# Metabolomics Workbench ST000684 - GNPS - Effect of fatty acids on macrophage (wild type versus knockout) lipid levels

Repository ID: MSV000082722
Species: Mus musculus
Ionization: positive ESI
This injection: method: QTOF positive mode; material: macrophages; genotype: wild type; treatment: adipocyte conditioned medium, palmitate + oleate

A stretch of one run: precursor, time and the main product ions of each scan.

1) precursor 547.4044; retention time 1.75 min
59.0629:4.2
102.1206:6.8
103.0818:7.4
184.0753:3.1
239.1493:3.6
269.1375:4.7
269.2074:8.8
293.1785:100.0
340.2993:7.4
342.3006:3.2
343.2060:4.3
345.2787:3.2
427.2071:4.8
450.3902:8.5
467.4031:6.2
467.4117:11.2
487.1790:12.7
487.2799:25.8
487.3543:5.1
488.2540:4.2
488.2757:34.5
512.3484:11.7
512.3986:9.1
529.3174:4.0
530.2015:19.8
530.3546:4.0
530.3846:6.6
530.4153:8.8

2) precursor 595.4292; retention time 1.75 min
184.0743:57.4
185.0775:16.0
267.1647:24.2
293.1814:56.7
298.3325:11.6
301.1452:11.6
317.1183:100.0
317.2034:24.9
339.2839:18.0
341.1961:15.0
349.2000:20.9
454.3188:7.1
480.3163:16.5
508.3141:7.6
515.3771:10.2
515.4144:43.8
522.3453:16.0
522.3630:23.0
533.1237:9.7
535.2047:5.8
535.3809:6.5
535.4036:21.3
536.2670:7.8
536.2915:24.6
537.1427:5.8
537.3799:7.8
537.4698:25.3
577.3805:22.2

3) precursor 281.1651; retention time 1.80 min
65.0414:1.2
66.0436:1.0
93.0351:1.8
100.9766:1.3
121.0285:4.1
122.0318:4.7
123.0339:3.4
149.0223:53.1
150.0260:82.8
151.0278:100.0
180.0783:1.3
205.0874:3.8
206.0888:8.8
207.0916:18.7

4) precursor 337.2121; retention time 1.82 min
59.0628:100.0
137.1032:1.5
149.1311:1.1
152.1035:1.1
216.9429:1.3
236.1147:2.5
254.1566:2.3
277.2035:2.1
278.1490:3.0
279.0937:4.9
302.2306:1.6
302.3026:1.4
319.1928:1.6
319.2634:2.6
320.2942:7.7
337.2140:55.3

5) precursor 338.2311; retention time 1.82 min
59.0634:100.0
60.0611:7.0
60.0663:9.7
60.0832:27.6
83.0508:1.9
84.0804:1.9
85.0370:3.8
102.0916:5.2
127.0864:2.3
149.0213:14.4
151.0982:3.8
169.0980:7.3
177.1582:5.4
195.0749:11.4
205.0812:17.6
253.1468:4.9
254.1482:12.2
255.1392:8.2
279.1609:5.1
280.1050:5.1
296.1906:7.0
296.2100:3.5
303.2280:8.0
320.2023:1.8
321.1741:7.3
321.1944:3.7
321.2171:3.7
321.2336:11.0

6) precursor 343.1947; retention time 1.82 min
56.9691:0.7
105.0004:0.7
105.0332:1.0
111.9821:0.7
119.0167:0.7
163.0740:2.4
165.0218:1.2
166.0295:1.0
175.0471:0.7
193.0545:1.0
205.0504:0.7
245.0836:1.2
282.2797:0.9
283.2624:12.5
284.2670:59.9
301.1398:1.1
302.1445:8.8
325.1708:1.8
325.2896:0.9
326.2835:0.7
343.1952:100.0

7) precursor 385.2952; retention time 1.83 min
59.0622:2.6
88.1112:0.9
93.0691:0.9
121.1019:0.8
227.1156:1.4
228.1339:1.1
254.2551:1.1
272.2557:1.6
272.2720:0.8
273.0240:4.5
302.1324:1.6
303.1525:2.5
325.1635:1.7
325.2122:4.8
326.1918:1.7
327.2364:1.3
343.1920:5.2
344.1809:2.6
344.1986:19.9
367.2433:1.8
367.2744:1.4
367.3116:3.5
367.3380:0.9
368.2813:1.4
368.3026:2.9
368.3263:2.0
368.3788:1.4
385.2927:100.0

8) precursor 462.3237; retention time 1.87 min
95.0891:2.4
135.1131:2.6
147.0661:2.5
149.1295:9.4
191.1095:2.4
205.1936:4.1
215.1458:2.4
241.1801:1.9
245.1575:3.4
299.2589:2.1
300.2249:2.1
301.2170:100.0
318.2481:10.9
319.2264:26.5
341.0155:3.2
343.1944:19.0
344.2057:5.8
381.3071:2.8
395.3117:2.5
402.2255:11.8
419.2498:3.6
427.3264:6.0
445.1129:2.6
445.1354:2.0
445.2416:3.5
445.2863:5.1
445.3109:2.8
445.3435:6.1

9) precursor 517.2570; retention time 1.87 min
59.0629:7.4
104.1099:6.3
117.0694:1.6
119.0844:15.3
119.0941:2.6
123.0798:1.1
197.0754:1.4
259.1606:3.2
293.1106:1.7
334.2987:4.5
377.8054:2.9
377.8224:1.9
397.1758:8.8
413.2590:5.0
456.9173:2.1
457.2779:3.2
457.2894:13.1
458.2937:32.9
500.3697:6.6
515.7288:1.1
517.2609:100.0

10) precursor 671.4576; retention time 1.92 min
59.0607:2.2
293.1703:2.7
301.1398:1.3
343.1985:23.0
393.1646:1.2
393.2534:2.7
393.2923:2.7
393.3200:0.8
395.3927:1.2
395.4095:1.2
488.3370:1.7
492.3366:0.9
551.4894:3.7
573.5063:0.9
611.3036:5.8
611.3333:1.5
654.3011:2.5
671.4567:100.0

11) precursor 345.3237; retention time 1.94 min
59.0645:6.7
88.1161:4.6
98.9826:13.0
151.1471:4.9
155.0242:4.9
181.0164:12.8
197.1387:5.5
219.2099:8.8
229.0987:15.7
237.2168:10.6
237.2293:6.8
244.1637:4.6
253.2718:9.4
262.9878:7.2
282.2911:5.0
285.1667:50.5
285.2702:5.0
286.2656:7.5
309.2409:6.9
311.2560:5.0
311.2675:19.5
327.0096:7.1
327.3009:12.4
328.0823:100.0
328.1975:8.9
328.2397:5.4
329.0124:5.4
329.2677:27.4

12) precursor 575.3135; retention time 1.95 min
59.0638:7.7
101.1124:0.8
149.0220:63.7
150.0278:17.5
184.0704:2.7
205.0836:36.9
206.0875:19.9
279.1011:2.0
279.1575:78.7
279.2816:1.3
280.1625:68.9
296.1892:8.1
297.1718:6.9
297.1998:3.5
297.2414:25.7
412.3152:1.6
455.2154:2.6
533.3547:2.8
540.3574:2.8
557.3669:3.8
575.3085:100.0

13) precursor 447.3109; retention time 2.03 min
59.0633:2.1
95.0845:5.3
119.0811:1.9
131.0859:3.1
149.0283:1.9
173.1287:3.5
177.0910:2.1
191.1064:3.5
201.1629:1.9
205.1940:2.3
207.2089:2.9
257.2237:1.9
275.2326:2.0
285.2137:4.5
303.2318:100.0
321.2397:12.1
364.1978:2.8
373.2062:8.0
374.2970:2.7
374.3177:3.8
387.1845:2.6
389.1927:4.3
411.3248:2.7
412.3003:3.3
412.3210:2.6
429.3065:1.8
430.3069:3.8
447.3149:81.0

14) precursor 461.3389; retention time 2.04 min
59.0625:63.4
123.1189:0.9
176.9906:3.1
327.2153:1.8
338.2770:1.2
357.2499:0.7
375.2393:1.6
376.2404:1.2
399.2226:1.2
400.2360:5.2
401.2008:1.3
401.2094:1.4
401.2708:0.8
417.2471:5.2
418.2420:35.1
425.2466:0.6
426.3398:2.1
443.3182:0.7
444.2685:0.7
461.3395:100.0

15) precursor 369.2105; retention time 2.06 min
97.9691:0.9
110.9776:1.6
121.0964:0.5
133.0963:0.7
181.0462:0.8
194.0584:0.5
221.0867:1.6
233.0825:2.4
261.1125:0.6
273.1176:1.6
301.1431:1.7
309.1793:0.7
309.2307:1.3
309.2784:4.4
310.1678:1.3
310.2808:13.2
319.2661:1.9
324.3402:1.2
327.0903:0.5
328.1826:0.7
337.2018:0.5
337.2498:0.7
337.2801:1.9
339.1693:1.1
351.1839:0.5
351.2885:1.3
367.1859:1.7
369.2074:100.0

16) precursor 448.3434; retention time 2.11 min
95.0833:2.7
123.1175:4.9
165.0793:2.1
170.1276:1.8
173.0955:2.1
183.1306:2.2
239.1783:2.5
247.1737:2.5
279.1946:2.7
303.2346:17.0
304.2248:6.8
304.2420:25.1
321.2482:4.3
367.3265:5.4
377.2774:3.1
377.2884:3.9
379.2745:2.3
386.2704:1.6
395.2923:10.0
395.3356:3.2
413.2490:4.1
413.2672:3.7
413.3127:24.9
413.3466:2.4
431.2398:6.2
431.3043:10.4
431.3170:1.7
448.3456:100.0

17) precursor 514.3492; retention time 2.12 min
113.0592:4.7
136.9952:0.7
149.0789:0.7
155.0098:2.2
193.0185:0.8
211.0350:2.1
229.0479:4.6
247.1310:5.4
291.1449:1.1
299.2981:2.0
320.1949:1.2
329.2010:1.2
394.2474:0.7
401.3399:1.2
453.2986:39.9
454.1830:1.8
454.2512:0.9
454.3092:1.5
455.2926:1.4
455.3219:1.9
461.3705:1.1
471.3077:15.4
479.3716:2.0
479.3938:2.3
496.2754:0.7
496.3537:1.1
497.3899:3.1
514.3520:100.0

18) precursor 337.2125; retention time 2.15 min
55.0555:1.9
59.0630:100.0
81.0703:5.4
83.0829:1.5
85.0662:1.3
91.0567:1.3
95.0857:2.2
109.1026:1.4
119.0795:1.2
123.1143:2.3
125.0973:2.3
137.1337:1.3
207.1154:1.3
216.9448:1.3
236.1492:2.4
245.2273:2.1
254.1412:1.5
263.2370:3.9
279.0964:7.3
279.2332:4.6
295.0909:1.6
295.2007:1.7
296.1999:14.6
305.2552:1.6
319.2493:2.8
319.2628:5.5
319.3022:2.0
320.2827:6.3

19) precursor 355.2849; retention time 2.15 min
67.0539:1.6
81.0712:2.2
95.0872:1.4
107.0877:0.9
109.1014:1.4
119.0841:0.8
121.1012:1.9
123.1190:1.1
133.1014:1.3
147.1163:1.1
149.0238:0.9
161.1297:1.5
163.1483:1.2
165.1648:1.2
175.1448:1.4
177.1681:1.0
189.1642:1.0
193.1276:0.8
245.2262:9.2
263.2369:14.7
281.2463:1.4
295.1951:62.5
296.1934:1.9
313.2123:0.8
323.2607:1.6
337.2750:14.6
337.3246:1.6
355.2815:100.0

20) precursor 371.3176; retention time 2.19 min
59.0625:100.0
101.0605:4.4
123.1144:10.9
129.0542:15.5
173.0114:7.3
209.0759:5.1
245.2272:9.6
263.2426:16.3
270.2701:6.0
311.1318:4.5
311.1751:13.0
311.2483:67.7
313.1647:21.4
321.2836:5.1
330.1698:5.4
330.1933:6.6
330.2067:9.8
334.7727:4.7
336.2973:19.5
337.2737:25.9
353.2357:8.6
353.2719:11.2
353.3074:16.2
354.3133:10.4
354.3427:6.4
355.2849:15.6
356.2222:5.3
371.3151:87.0

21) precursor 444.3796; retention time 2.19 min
59.0627:31.4
185.1193:12.5
295.1905:9.9
301.2017:4.8
315.2620:7.3
334.1631:12.0
335.3035:5.7
337.2018:6.3
343.1466:6.6
377.3034:9.6
384.2454:6.8
384.2932:5.4
385.2920:5.6
386.3066:7.9
391.3203:5.5
399.2927:4.8
408.2115:5.3
408.2775:5.6
409.3125:7.7
409.3335:20.7
409.3652:5.7
426.3090:7.1
427.2294:6.4
427.3003:10.7
427.3368:5.9
427.3757:22.3
427.3961:7.5
444.3833:100.0

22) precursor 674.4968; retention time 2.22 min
184.0751:16.0
267.1203:9.7
279.1600:10.1
295.1949:8.4
296.1962:11.9
297.1939:9.7
298.1953:7.1
323.1834:12.4
343.1949:100.0
344.1981:97.7
417.2294:36.6
418.2377:44.0
471.2359:10.6
489.2484:11.2
491.3518:10.8
527.2947:12.9
533.3823:7.7
545.3141:23.5
553.4481:8.9
554.4453:24.6
573.4185:42.0
601.3784:17.0
614.1912:8.0
614.4677:17.7
615.3575:17.6
633.4283:29.4
639.4550:17.8
656.3881:8.9

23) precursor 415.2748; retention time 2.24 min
295.1945:100.0
313.2042:1.2
355.2158:21.2
397.3112:2.5
415.2807:14.6

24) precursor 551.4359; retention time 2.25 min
184.0736:1.8
295.1945:90.1
313.2069:1.0
431.1025:1.0
431.1221:1.5
469.2911:3.6
477.2403:1.0
491.2929:0.9
551.4343:100.0

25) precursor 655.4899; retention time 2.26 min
279.2194:8.8
295.2043:1.1
300.2905:1.5
301.1339:3.2
301.2099:100.0
325.2053:1.6
339.2307:2.1
339.2563:1.3
377.1960:1.1
377.2654:70.3
399.2006:1.4
399.2481:6.5
399.2790:1.4
399.3217:2.2
535.4589:27.1
551.5212:1.6
553.4401:1.1
553.4749:3.6
554.4474:4.1
595.1554:1.3
595.4180:2.3
595.5049:34.6
596.3505:1.8
613.5061:1.2
613.5353:2.5
614.4604:1.8
653.3223:2.2
655.4853:89.6

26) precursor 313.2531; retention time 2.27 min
59.0613:2.0
65.0396:1.8
81.0671:1.6
91.0551:44.4
117.0718:1.5
121.0267:1.6
121.1050:1.8
131.0831:2.7
133.1017:1.5
145.0994:2.0
149.0228:64.2
159.1180:3.3
169.1026:2.1
173.1300:2.1
185.1353:3.1
197.1290:1.9
199.1548:1.3
201.1656:2.3
205.0852:16.9
213.1625:2.0
215.1807:3.5
239.0722:3.1
257.1980:1.7
263.2302:1.3
271.2442:1.3
295.1935:100.0
295.2432:9.1
313.2554:55.8

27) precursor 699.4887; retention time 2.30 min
368.0443:0.6
369.2092:48.4
425.2351:0.8
442.2302:0.7
443.2484:16.5
515.3799:0.6
516.3731:1.4
581.4153:0.5
601.5335:0.8
639.1533:0.8
639.4495:5.8
640.3760:1.6
697.2360:0.8
699.4796:100.0

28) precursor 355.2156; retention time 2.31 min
245.2278:1.7
263.2375:3.6
281.2540:1.1
295.1954:100.0
296.1982:3.3
313.2010:1.0
337.2729:3.4
355.2193:14.5

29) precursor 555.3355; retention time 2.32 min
59.0648:5.3
208.0288:2.0
277.1144:1.2
299.1788:4.8
299.1959:2.4
300.2894:1.8
301.1442:19.0
391.2513:2.1
428.2856:1.4
441.2297:8.1
454.1748:11.9
481.3221:2.3
495.1767:4.7
495.2787:2.3
495.3745:3.1
497.2817:100.0
514.2726:2.4
538.3890:2.4
555.3306:69.3

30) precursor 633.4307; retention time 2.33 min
184.0727:1.2
217.0530:1.4
261.0448:3.2
295.2026:2.2
355.2893:2.1
377.1260:5.6
377.2000:4.9
453.1828:1.1
551.4339:1.1
573.3508:30.3
573.4194:100.0
574.3370:1.3
574.4281:1.0
575.4146:1.7
591.4321:2.4
592.3271:1.4
592.3847:1.6

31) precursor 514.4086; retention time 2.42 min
57.0712:4.9
88.1116:1.8
97.0658:5.8
113.0607:7.0
125.0247:9.4
137.0927:3.0
143.0267:2.0
165.0884:1.7
171.0286:17.7
181.0859:5.7
183.1063:2.8
199.0964:4.6
209.0849:2.4
227.0906:14.0
245.1007:3.8
247.1306:6.1
393.3186:2.4
423.3141:2.5
435.3864:4.5
441.3159:8.0
454.2873:2.3
454.3400:1.7
465.3614:4.1
473.3335:2.4
479.3740:28.4
497.3853:30.0
497.4157:4.5
514.4150:100.0

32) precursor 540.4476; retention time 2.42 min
59.0624:3.6
59.0684:1.6
89.0614:2.5
104.1019:0.6
133.0859:3.8
177.1059:2.1
221.1432:1.1
283.1812:0.8
310.3045:1.7
327.1856:1.6
327.2011:7.3
329.2932:0.9
341.2958:5.1
341.3131:2.4
464.3041:0.8
464.3335:0.8
479.1790:1.1
479.2024:0.8
480.2029:8.5
481.1770:1.1
482.3246:21.8
487.4256:1.1
505.3929:0.8
522.3545:1.1
522.4142:0.9
523.1532:2.6
523.4167:23.7
540.4406:100.0

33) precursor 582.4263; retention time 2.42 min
104.1067:1.3
184.0739:8.6
300.2896:77.2
301.1372:1.4
327.2226:2.4
459.2207:1.3
479.2316:1.1
506.3487:2.5
506.3623:3.7
520.2643:3.2
521.2776:1.2
522.2649:1.4
522.2841:2.6
522.7207:1.4
524.3657:100.0
529.4299:1.2
539.2377:5.7
539.2593:1.9
582.4240:23.8

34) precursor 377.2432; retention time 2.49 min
59.0642:1.4
81.0704:1.0
123.1161:1.2
166.0552:1.1
222.1228:1.1
236.0475:1.5
256.9631:3.3
261.0431:2.4
263.0748:1.4
292.2081:2.7
334.1732:7.0
335.1178:1.7
336.1853:100.0
336.2938:10.2
342.3105:1.6

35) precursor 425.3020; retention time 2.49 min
59.0635:1.3
133.0863:0.9
237.1145:0.9
239.1486:4.1
240.1480:1.8
259.2383:2.1
269.1902:1.2
291.2354:1.0
295.1432:1.0
305.2352:29.6
306.2470:2.0
307.2308:1.0
323.2334:4.8
324.2276:3.3
327.2785:1.4
330.3446:1.4
331.3394:2.8
365.2473:5.0
365.2603:1.5
365.2848:10.8
384.1794:1.9
384.2375:0.7
407.2476:0.8
407.2733:0.8
407.3348:3.1
408.2971:1.2
408.3528:4.9
425.2960:100.0

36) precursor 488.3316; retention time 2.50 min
107.9678:1.1
133.0922:1.2
161.0175:4.7
179.0290:1.8
295.1949:1.7
295.2087:0.9
307.2370:3.1
308.2282:3.0
313.2837:1.3
341.3066:6.1
347.3045:1.0
347.3177:1.3
351.2506:1.0
361.3114:1.4
365.3131:2.3
368.2953:1.4
403.2726:1.4
403.2868:1.8
403.3576:1.4
408.3649:1.4
427.2818:50.3
429.2384:1.7
429.2672:4.4
445.2906:62.6
453.3405:1.1
453.3643:6.9
471.3917:1.5
488.3323:100.0

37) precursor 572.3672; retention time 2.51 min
104.1109:4.1
113.0668:0.9
146.9797:3.3
295.1893:1.4
299.1451:6.5
313.1707:1.0
328.3173:1.5
333.2807:1.0
397.3068:5.1
425.3243:32.6
513.2770:4.6
513.3011:15.4
514.2731:3.7
526.2818:1.2
537.2567:1.3
537.4055:0.6
555.3972:0.6
555.4155:1.9
572.3712:100.0

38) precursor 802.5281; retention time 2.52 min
184.0704:0.8
283.2665:1.2
313.2832:0.7
364.2794:1.6
393.2678:1.6
421.2088:1.7
439.2348:0.9
459.2207:34.4
472.2777:0.9
472.2986:2.0
520.2712:67.6
625.4529:2.0
643.4628:1.0
661.4640:5.5
661.4952:1.6
701.4634:1.6
741.4887:35.5
742.4406:1.7
742.4761:1.1
742.5069:2.2
766.4222:2.3
766.4616:2.2
767.4502:2.3
784.4326:3.4
784.4604:1.7
784.5148:8.9
785.5596:1.7
802.5164:100.0

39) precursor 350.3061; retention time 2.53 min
57.0712:1.0
67.0592:0.9
71.0886:0.9
81.0734:0.9
95.0869:1.5
96.0932:0.9
109.0983:0.9
110.1018:0.8
149.0247:0.7
151.0992:1.8
153.1492:1.0
223.1457:0.8
223.2361:1.3
227.1989:1.2
239.2370:3.2
240.2354:2.3
241.2309:0.9
241.2415:5.7
259.2516:3.0
265.1431:0.7
266.1599:0.9
313.2763:3.2
314.2766:1.7
314.2947:1.0
315.2813:45.3
332.9915:0.8
333.2916:30.1
350.3025:100.0

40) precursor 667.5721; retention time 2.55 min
311.2559:1.0
336.1805:1.5
336.2027:1.3
336.2886:2.2
337.1909:3.1
337.2925:100.0
552.5059:23.4
665.4399:1.3
667.5624:25.1

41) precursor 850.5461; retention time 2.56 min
184.0685:1.2
459.2191:15.4
519.1834:1.2
519.2493:0.8
520.2625:5.2
520.2845:7.9
520.3772:2.1
551.4851:3.0
551.5315:1.6
577.5207:11.5
763.4800:1.4
789.4973:58.3
790.4779:1.0
791.4445:1.4
791.4841:1.4
832.4474:1.5
832.5024:3.5
850.5389:100.0

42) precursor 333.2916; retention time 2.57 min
57.0720:3.3
71.0896:2.9
81.0695:4.0
85.0995:4.2
96.0892:3.4
97.1027:2.8
98.9802:3.4
99.1151:4.0
109.0995:3.6
110.1049:3.0
121.1056:5.7
148.0414:2.8
149.0608:4.2
193.1269:3.2
223.2378:6.9
239.2343:6.2
240.2461:5.3
241.2424:9.7
259.2586:4.6
298.2830:5.9
313.2567:3.0
313.2797:9.6
314.2755:4.1
315.2834:100.0
316.1650:4.1
316.2365:11.2
316.3018:5.1
333.2896:77.2

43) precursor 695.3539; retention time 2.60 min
59.0634:3.7
240.2368:0.8
313.2860:0.9
314.2906:0.6
329.3319:1.2
330.3278:0.9
332.2789:0.6
347.3296:2.3
347.3543:0.9
349.2944:0.6
349.3287:0.6
365.1566:3.1
365.2562:1.2
365.2729:1.4
408.2450:1.3
408.2735:0.7
510.3808:1.1
579.5344:3.0
580.5349:57.0
635.4305:4.5
635.4926:3.6
635.5184:4.1
678.4017:1.7
695.3607:100.0

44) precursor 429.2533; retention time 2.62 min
295.1952:92.4
313.2107:1.4
369.2318:12.3
412.1855:1.3
429.2523:100.0

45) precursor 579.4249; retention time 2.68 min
301.1414:100.0
570.9142:1.7
579.4277:11.5

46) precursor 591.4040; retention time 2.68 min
59.0628:5.2
261.1255:1.0
313.1638:0.9
423.4440:1.0
426.3242:1.3
450.3702:2.2
455.1754:1.0
461.3356:1.8
531.1690:1.4
531.3414:2.5
533.3506:65.2
533.4039:2.5
556.3969:1.7
556.4468:0.9
573.3790:2.4
573.4109:0.9
574.3561:1.5
574.4061:2.1
591.3968:100.0

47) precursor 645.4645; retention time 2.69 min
59.0623:13.5
89.0622:17.4
133.0962:13.1
177.1154:23.8
213.1091:14.7
221.1385:18.9
301.1460:14.7
313.3079:30.0
315.2262:100.0
353.2612:29.4
364.3137:20.5
367.1848:15.0
367.2496:36.8
428.2747:16.2
453.3580:24.3
456.3461:12.5
460.2650:17.5
460.2857:44.7
470.3745:20.5
482.3967:20.0
583.2424:11.8
602.3146:28.8
610.4159:11.3
610.4428:45.0
628.4257:12.2
636.9432:42.7
637.4572:17.3
643.3979:17.3

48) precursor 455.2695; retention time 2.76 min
321.2097:100.0
395.2468:21.0
455.2678:65.6

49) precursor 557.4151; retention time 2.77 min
89.0610:3.2
133.0841:5.7
134.0889:1.5
155.1031:1.4
161.1156:1.1
177.1096:5.5
221.1422:1.0
279.0881:3.3
279.1417:2.2
313.3100:3.1
341.7839:1.2
371.2261:4.0
371.2471:1.3
372.2234:1.3
372.2338:3.6
436.7695:5.5
455.2715:3.3
456.2794:1.4
496.2204:1.5
497.2207:1.5
497.2884:1.0
499.2890:2.4
539.3109:1.5
540.3848:3.6
548.9033:22.6
549.3920:8.2
549.4149:4.5
557.4183:100.0

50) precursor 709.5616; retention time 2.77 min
175.1478:1.2
353.2635:90.8
379.2809:100.0
413.2849:1.8
551.4984:1.0
594.5284:1.6
649.4138:2.8
649.4642:1.7
649.4911:1.1
691.4932:2.9

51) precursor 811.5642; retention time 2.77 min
321.2107:36.7
395.2475:28.1
455.2689:100.0
659.4977:13.5
677.5064:2.3
751.5482:16.2
811.5626:99.9
